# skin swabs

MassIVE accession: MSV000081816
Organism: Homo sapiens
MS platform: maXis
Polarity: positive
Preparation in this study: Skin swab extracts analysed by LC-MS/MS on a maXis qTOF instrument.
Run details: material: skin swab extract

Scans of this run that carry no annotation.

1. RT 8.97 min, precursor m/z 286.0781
- x:228.124; i:1.00
- x:284.297; i:0.44
- x:261.892; i:0.35
- x:127.066; i:0.31
- x:251.024; i:0.27
- x:232.878; i:0.25
- x:230.855; i:0.18
- x:240.074; i:0.18
- x:215.887; i:0.16
- x:279.901; i:0.15

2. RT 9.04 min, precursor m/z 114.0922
- x:114.093; i:1.00
- x:113.054; i:0.10
- x:114.400; i:0.08

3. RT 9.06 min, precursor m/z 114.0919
- x:114.093; i:1.00
- x:83.061; i:0.12

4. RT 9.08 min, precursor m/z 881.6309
- x:881.630; i:1.00
- x:115.113; i:0.15
- x:231.199; i:0.07
- x:640.440; i:0.07
- x:652.426; i:0.05
- x:117.105; i:0.05
- x:389.297; i:0.05
- x:878.252; i:0.05
- x:808.891; i:0.04
- x:878.598; i:0.04

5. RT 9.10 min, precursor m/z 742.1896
- x:299.063; i:1.00
- x:503.108; i:0.83
- x:429.085; i:0.51
- x:341.021; i:0.30
- x:239.097; i:0.27
- x:504.105; i:0.25
- x:430.086; i:0.24
- x:281.048; i:0.23
- x:355.068; i:0.22
- x:505.106; i:0.21

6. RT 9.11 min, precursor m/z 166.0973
- x:166.099; i:1.00
- x:124.088; i:0.90

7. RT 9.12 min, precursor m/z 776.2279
- x:371.101; i:1.00
- x:372.106; i:0.95
- x:281.050; i:0.72
- x:223.061; i:0.67
- x:355.070; i:0.58
- x:503.105; i:0.55
- x:299.059; i:0.40
- x:429.086; i:0.37
- x:315.111; i:0.32
- x:244.227; i:0.32

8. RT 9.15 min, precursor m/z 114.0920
- x:114.095; i:1.00
- x:83.061; i:0.36

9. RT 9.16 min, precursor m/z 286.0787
- x:228.123; i:1.00
- x:261.901; i:0.39
- x:245.884; i:0.38
- x:229.125; i:0.25
- x:230.867; i:0.25
- x:233.905; i:0.22
- x:244.136; i:0.21
- x:192.889; i:0.20
- x:244.108; i:0.18
- x:284.295; i:0.18

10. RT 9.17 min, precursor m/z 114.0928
- x:114.093; i:1.00
- x:114.021; i:0.15

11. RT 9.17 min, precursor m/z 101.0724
- x:101.073; i:1.00
- x:100.076; i:0.24

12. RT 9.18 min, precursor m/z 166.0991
- x:166.100; i:1.00
- x:124.084; i:0.29
- x:149.082; i:0.23

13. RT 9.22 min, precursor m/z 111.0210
- x:87.051; i:1.00

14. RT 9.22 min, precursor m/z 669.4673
- x:669.465; i:1.00
- x:666.979; i:0.08
- x:117.091; i:0.04
- x:115.114; i:0.04
- x:173.150; i:0.04
- x:301.217; i:0.03
- x:99.078; i:0.02
- x:399.222; i:0.02
- x:291.206; i:0.02
- x:428.879; i:0.02

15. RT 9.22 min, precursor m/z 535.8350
- x:471.798; i:1.00
- x:282.276; i:0.68
- x:363.792; i:0.57
- x:453.780; i:0.54
- x:318.792; i:0.43
- x:283.279; i:0.43
- x:408.789; i:0.43
- x:229.790; i:0.33
- x:494.782; i:0.32
- x:272.809; i:0.25

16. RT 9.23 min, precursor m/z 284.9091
- x:228.119; i:1.00
- x:245.874; i:0.20
- x:243.134; i:0.17
- x:226.119; i:0.16
- x:115.969; i:0.16
- x:196.081; i:0.16
- x:228.090; i:0.14
- x:284.912; i:0.13
- x:220.942; i:0.11
- x:167.073; i:0.11

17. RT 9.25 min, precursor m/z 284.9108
- x:228.121; i:1.00
- x:262.890; i:0.31
- x:214.085; i:0.21
- x:202.148; i:0.21
- x:80.948; i:0.18
- x:215.891; i:0.17
- x:284.915; i:0.17
- x:243.883; i:0.16
- x:283.222; i:0.15
- x:230.859; i:0.11

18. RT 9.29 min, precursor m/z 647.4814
- x:115.113; i:1.00
- x:173.156; i:0.52
- x:117.091; i:0.49
- x:101.097; i:0.35
- x:228.120; i:0.31
- x:291.224; i:0.23
- x:175.135; i:0.22
- x:231.195; i:0.17
- x:176.138; i:0.16
- x:407.309; i:0.12

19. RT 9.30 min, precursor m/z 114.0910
- x:114.095; i:1.00
- x:97.075; i:0.20

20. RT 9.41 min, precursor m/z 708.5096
- x:708.510; i:1.00
- x:495.264; i:0.97
- x:663.447; i:0.58
- x:607.388; i:0.55
- x:664.456; i:0.41
- x:383.138; i:0.39
- x:551.331; i:0.38
- x:439.203; i:0.32
- x:327.079; i:0.30
- x:608.397; i:0.28

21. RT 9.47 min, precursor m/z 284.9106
- x:261.894; i:1.00
- x:228.117; i:0.62
- x:243.891; i:0.48
- x:284.911; i:0.37
- x:233.897; i:0.31
- x:202.872; i:0.30
- x:215.896; i:0.30
- x:204.120; i:0.26
- x:266.254; i:0.26
- x:229.119; i:0.25

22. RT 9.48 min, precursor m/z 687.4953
- x:173.153; i:1.00
- x:115.112; i:0.55
- x:685.435; i:0.41
- x:231.193; i:0.25
- x:233.173; i:0.23
- x:272.199; i:0.22
- x:243.175; i:0.20
- x:543.382; i:0.19
- x:427.306; i:0.14
- x:347.294; i:0.13

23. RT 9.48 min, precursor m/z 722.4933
- x:663.452; i:1.00
- x:664.470; i:0.44
- x:439.211; i:0.36
- x:383.152; i:0.33
- x:551.329; i:0.30
- x:552.331; i:0.29
- x:495.265; i:0.26
- x:685.435; i:0.26
- x:133.087; i:0.22
- x:607.381; i:0.22

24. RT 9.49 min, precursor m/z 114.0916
- x:114.090; i:1.00
- x:113.072; i:0.22

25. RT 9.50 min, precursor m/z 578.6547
- x:578.660; i:1.00
- x:411.047; i:0.09
- x:282.285; i:0.08
- x:242.039; i:0.08
- x:536.898; i:0.07
- x:397.948; i:0.07
- x:299.354; i:0.07
- x:295.111; i:0.06
- x:326.363; i:0.06
- x:320.945; i:0.06

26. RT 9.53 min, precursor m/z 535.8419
- x:318.792; i:1.00
- x:282.281; i:0.62
- x:408.794; i:0.59
- x:471.788; i:0.46
- x:472.812; i:0.38
- x:489.833; i:0.36
- x:336.794; i:0.32
- x:453.799; i:0.30
- x:381.796; i:0.30
- x:229.800; i:0.29

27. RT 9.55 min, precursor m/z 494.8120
- x:318.798; i:1.00
- x:494.814; i:0.63
- x:471.794; i:0.61
- x:274.807; i:0.46
- x:228.121; i:0.33
- x:272.814; i:0.30
- x:246.812; i:0.28
- x:336.803; i:0.27
- x:98.990; i:0.26
- x:363.789; i:0.24

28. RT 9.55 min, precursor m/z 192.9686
- x:151.940; i:1.00
- x:152.945; i:0.34
- x:124.087; i:0.29
- x:150.941; i:0.23
- x:133.931; i:0.17

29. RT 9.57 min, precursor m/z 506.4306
- x:183.210; i:1.00
- x:265.194; i:0.41
- x:98.989; i:0.28
- x:82.984; i:0.28
- x:189.011; i:0.28
- x:469.188; i:0.25
- x:464.003; i:0.25
- x:232.072; i:0.23
- x:109.029; i:0.22
- x:318.898; i:0.22

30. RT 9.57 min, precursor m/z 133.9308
- x:133.932; i:1.00
- x:92.009; i:0.46
- x:128.955; i:0.38
- x:92.904; i:0.32
- x:74.938; i:0.31
- x:126.974; i:0.30
- x:115.959; i:0.25
- x:99.008; i:0.21

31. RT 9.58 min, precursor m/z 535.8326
- x:282.278; i:1.00
- x:471.797; i:0.68
- x:453.784; i:0.57
- x:363.788; i:0.54
- x:274.799; i:0.38
- x:489.803; i:0.32
- x:318.791; i:0.31
- x:512.813; i:0.22
- x:476.308; i:0.21
- x:273.794; i:0.21

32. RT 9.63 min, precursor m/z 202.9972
- x:161.970; i:1.00
- x:133.972; i:0.42
- x:135.988; i:0.29
- x:202.998; i:0.26
- x:180.963; i:0.22
- x:188.957; i:0.20
- x:179.977; i:0.19
- x:180.977; i:0.18
- x:162.972; i:0.17
- x:117.979; i:0.16

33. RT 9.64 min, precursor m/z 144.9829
- x:144.981; i:1.00
- x:121.967; i:0.79
- x:129.966; i:0.27
- x:131.965; i:0.16
- x:103.956; i:0.13

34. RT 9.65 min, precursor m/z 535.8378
- x:282.282; i:1.00
- x:489.803; i:0.66
- x:453.780; i:0.60
- x:363.786; i:0.55
- x:471.792; i:0.53
- x:408.788; i:0.46
- x:318.788; i:0.44
- x:274.802; i:0.38
- x:223.033; i:0.27
- x:406.789; i:0.25

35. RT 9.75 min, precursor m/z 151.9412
- x:133.930; i:1.00
- x:89.066; i:0.62
- x:151.941; i:0.54
- x:110.066; i:0.37
- x:111.070; i:0.37
- x:107.059; i:0.29
- x:92.904; i:0.10

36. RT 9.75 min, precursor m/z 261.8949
- x:260.189; i:1.00
- x:219.982; i:0.91
- x:196.963; i:0.83
- x:221.959; i:0.72
- x:109.080; i:0.67
- x:215.915; i:0.62
- x:219.090; i:0.56
- x:217.038; i:0.51
- x:191.981; i:0.36

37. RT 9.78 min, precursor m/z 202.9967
- x:161.970; i:1.00
- x:176.127; i:0.31
- x:133.990; i:0.23
- x:160.952; i:0.22
- x:115.960; i:0.21
- x:180.981; i:0.20
- x:135.972; i:0.19
- x:179.977; i:0.18
- x:181.971; i:0.17
- x:179.958; i:0.16

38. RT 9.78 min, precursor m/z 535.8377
- x:471.794; i:1.00
- x:363.789; i:0.56
- x:489.809; i:0.56
- x:282.280; i:0.53
- x:408.781; i:0.51
- x:512.806; i:0.40
- x:227.815; i:0.33
- x:472.793; i:0.30
- x:487.789; i:0.27
- x:201.858; i:0.22

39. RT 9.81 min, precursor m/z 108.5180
- x:108.093; i:1.00
- x:107.968; i:0.93

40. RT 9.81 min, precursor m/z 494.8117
- x:489.804; i:1.00
- x:318.788; i:0.69
- x:363.796; i:0.69
- x:471.771; i:0.57
- x:288.070; i:0.50
- x:471.804; i:0.40
- x:273.788; i:0.36
- x:320.873; i:0.36
- x:472.797; i:0.34
- x:325.953; i:0.33

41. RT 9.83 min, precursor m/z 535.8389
- x:453.788; i:1.00
- x:471.790; i:0.84
- x:408.788; i:0.80
- x:274.802; i:0.79
- x:282.278; i:0.75
- x:489.809; i:0.70
- x:363.788; i:0.60
- x:318.788; i:0.45
- x:273.800; i:0.35
- x:381.806; i:0.27

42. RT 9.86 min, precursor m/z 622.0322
- x:622.035; i:1.00
- x:181.954; i:0.35
- x:331.949; i:0.32
- x:225.968; i:0.29
- x:269.938; i:0.28
- x:256.967; i:0.28
- x:214.158; i:0.26
- x:248.913; i:0.25
- x:455.989; i:0.25
- x:263.979; i:0.24

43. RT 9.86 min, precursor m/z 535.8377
- x:318.795; i:1.00
- x:453.785; i:0.74
- x:489.809; i:0.62
- x:471.804; i:0.57
- x:273.796; i:0.48
- x:282.280; i:0.39
- x:494.820; i:0.36
- x:408.786; i:0.35
- x:281.292; i:0.32
- x:262.862; i:0.30

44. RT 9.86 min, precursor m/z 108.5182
- x:107.967; i:1.00

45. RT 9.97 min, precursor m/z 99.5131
- x:88.005; i:1.00
- x:87.005; i:0.49
- x:78.000; i:0.45
- x:92.952; i:0.42
- x:79.001; i:0.38
- x:97.010; i:0.35
- x:91.012; i:0.35
- x:98.012; i:0.19
- x:89.006; i:0.18
- x:74.938; i:0.12

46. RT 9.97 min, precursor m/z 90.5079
- x:87.004; i:1.00
- x:77.999; i:0.97
- x:79.000; i:0.72
- x:83.997; i:0.70
- x:89.005; i:0.61
- x:88.004; i:0.44
- x:79.998; i:0.39
- x:84.996; i:0.34

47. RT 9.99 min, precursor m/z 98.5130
- x:87.004; i:1.00
- x:77.999; i:0.71
- x:96.012; i:0.32
- x:79.003; i:0.25
- x:88.003; i:0.20
- x:97.010; i:0.19
- x:91.970; i:0.16
- x:92.082; i:0.14

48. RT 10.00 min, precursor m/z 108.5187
- x:87.005; i:1.00
- x:99.948; i:0.26
- x:86.007; i:0.23
- x:97.953; i:0.14
- x:98.000; i:0.12
- x:82.014; i:0.11
- x:98.014; i:0.11
- x:101.865; i:0.05
- x:87.087; i:0.04
- x:89.868; i:0.03
